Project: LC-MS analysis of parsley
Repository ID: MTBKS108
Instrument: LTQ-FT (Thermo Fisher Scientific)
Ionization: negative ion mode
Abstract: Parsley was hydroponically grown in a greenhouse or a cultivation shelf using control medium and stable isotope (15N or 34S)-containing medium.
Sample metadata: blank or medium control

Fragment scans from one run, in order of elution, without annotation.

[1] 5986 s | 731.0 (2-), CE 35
255.3:53 280.9:50 293.2:50 325.2:84 331.1:47 381.2:53 710.9:52 712.8:100 713.7:59 714.7:47

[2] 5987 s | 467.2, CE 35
405.4:5 422.7:3 423.6:5 449.2:100 450.3:23 451.4:4

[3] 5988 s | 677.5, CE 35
613.2:16 615.7:14 616.9:7 619.6:20 631.2:16 632.6:20 633.7:44 641.7:21 658.8:13 659.7:100

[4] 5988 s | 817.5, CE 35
537.3:100 538.4:65 539.4:12 561.4:32 562.4:33 563.5:14 774.0:12 799.0:10 800.1:13 800.8:10

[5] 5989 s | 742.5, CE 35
412.2:100 505.3:2 697.7:3 698.6:4 723.3:4 724.4:17

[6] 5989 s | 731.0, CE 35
255.2:25 293.1:24 325.2:74 331.2:32 686.6:24 711.0:34 712.5:100 713.4:58 714.5:31 715.8:30

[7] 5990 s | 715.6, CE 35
461.3:24 462.4:34 698.6:4 699.7:24 700.7:100

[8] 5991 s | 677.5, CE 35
575.8:10 589.3:10 615.6:28 617.4:14 631.8:10 632.8:24 633.7:61 641.5:31 657.0:19 659.5:100

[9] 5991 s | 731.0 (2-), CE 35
281.1:26 293.2:32 325.2:71 331.1:42 381.0:24 684.5:46 711.0:48 712.6:100 713.5:50 714.6:30

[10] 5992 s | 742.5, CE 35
412.2:100 504.8:3 506.3:2 697.7:2 701.4:3 723.7:6 724.7:21

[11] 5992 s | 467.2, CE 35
405.5:7 421.5:2 423.5:7 449.3:100 450.3:21 451.4:4

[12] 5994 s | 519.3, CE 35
265.0:16 266.1:3 475.3:41 476.4:11 477.5:3 501.4:100 502.4:37 503.4:44 504.5:14
